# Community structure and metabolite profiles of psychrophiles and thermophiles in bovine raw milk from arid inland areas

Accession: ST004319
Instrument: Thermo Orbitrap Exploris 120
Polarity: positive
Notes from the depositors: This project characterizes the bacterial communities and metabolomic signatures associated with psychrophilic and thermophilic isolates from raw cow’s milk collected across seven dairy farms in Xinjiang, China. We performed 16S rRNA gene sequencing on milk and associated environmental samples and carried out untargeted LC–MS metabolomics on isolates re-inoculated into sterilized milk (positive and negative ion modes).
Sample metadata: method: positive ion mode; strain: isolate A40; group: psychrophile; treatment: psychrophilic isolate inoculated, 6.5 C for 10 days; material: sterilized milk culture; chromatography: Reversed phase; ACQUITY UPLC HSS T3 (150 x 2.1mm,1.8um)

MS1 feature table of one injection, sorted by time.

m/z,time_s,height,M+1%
764.6101,441,1.7e5,-
102.1279,441,1.6e5,-
512.5046,441,1.4e5,-
875.5666,441,1.4e5,-
382.4417,441,3.4e5,-
783.1556,441,3.1e5,-
934.6430,441,1.5e5,-
894.7260,441,1.2e5,-
568.4284,441,3.2e5,-
918.7250,441,2.7e5,-
962.6938,441,2.1e5,-
648.4646,441,1.8e5,-
101.7309,441,1.5e5,-
131.9746,441,1.4e5,-
972.2011,442,3.5e5,-
860.0188,442,3.4e5,-
959.6880,442,3.1e5,72
633.4197,442,2.9e5,-
783.8101,442,2.4e5,-
777.1668,442,2.3e5,-
668.6563,442,2.1e5,-
213.1140,442,2.1e5,-
408.3695,442,2.1e5,-
577.5192,442,2.0e5,-
850.0217,442,2.0e5,-
973.4437,442,2.0e5,-
494.5672,442,1.9e5,-
860.2150,442,1.7e5,-
364.3435,442,1.5e5,-
516.5152,442,1.4e5,-
782.1649,442,3.2e5,-
585.4415,442,3.0e5,-
453.3625,442,2.7e5,-
239.1494,442,2.5e5,-
687.5028,442,2.0e5,-
846.6180,442,1.9e5,-
607.3913,442,1.8e5,-
722.4818,442,1.8e5,-
215.1260,442,1.6e5,-
707.2587,442,2.4e5,-
849.4010,442,2.3e5,-
297.2410,442,1.8e5,-
865.2069,443,2.0e5,-
533.2813,443,1.7e5,-
678.5315,443,2.1e5,-
455.3196,443,2.0e5,-
910.7511,443,1.9e5,-
889.6911,443,1.8e5,-
572.5415,443,1.6e5,-
816.3894,444,2.5e5,-
538.8689,444,2.0e5,-
758.5685,444,1.7e5,-
961.5807,444,1.5e5,-
865.5234,444,1.5e5,-
430.3775,444,1.5e5,-
607.4224,444,3.0e5,54
817.1832,444,3.0e5,-
842.6213,444,2.0e5,-
516.8557,444,1.9e5,-
406.3301,444,1.5e5,-
637.3070,445,3.7e5,-
654.3341,445,2.8e5,-
774.7518,445,2.3e5,-
443.2991,445,1.9e5,-
577.5184,445,1.7e5,-
935.3498,445,1.6e5,-
798.3195,445,2.6e5,-
423.2750,445,2.4e5,-
226.1806,445,1.7e5,-
894.7250,445,1.4e5,-
101.7308,445,1.2e5,-
541.4153,445,3.0e5,-
860.8093,445,2.8e5,-
817.3809,445,2.6e5,-
657.4357,445,2.6e5,-
797.0808,445,2.0e5,-
917.6661,445,2.0e5,-
742.5394,445,1.8e5,-
606.6563,445,1.7e5,-
414.2917,446,3.0e5,-
780.7726,446,2.0e5,-
780.9738,446,1.8e5,-
774.5605,446,2.3e5,-
829.1887,446,1.5e5,-
937.7382,446,1.9e5,-
845.0064,446,3.2e5,-
430.3778,446,1.7e5,-
421.7335,446,1.6e5,-
608.2956,446,1.6e5,-
639.2173,446,1.5e5,-
849.5988,447,3.3e5,-
869.5599,447,2.4e5,-
574.3177,447,2.2e5,-
843.2119,447,1.9e5,-
213.1140,447,1.9e5,-
784.1488,447,1.8e5,-
781.9655,447,3.3e5,-
630.1742,447,2.6e5,-
855.6274,447,2.5e5,-
854.1914,447,2.1e5,-
974.4387,447,2.0e5,-
792.6059,447,1.7e5,-
280.1630,447,1.6e5,-
626.3659,447,1.5e5,-
817.7809,447,2.1e5,-
836.8038,447,1.9e5,-
177.1489,448,1.7e5,-
785.3000,448,1.5e5,-
971.9602,448,2.3e5,-
779.3513,448,2.2e5,-
839.0153,448,1.7e5,-
817.3814,448,2.1e5,-
103.0756,448,2.0e5,-
111.5221,448,2.3e5,-
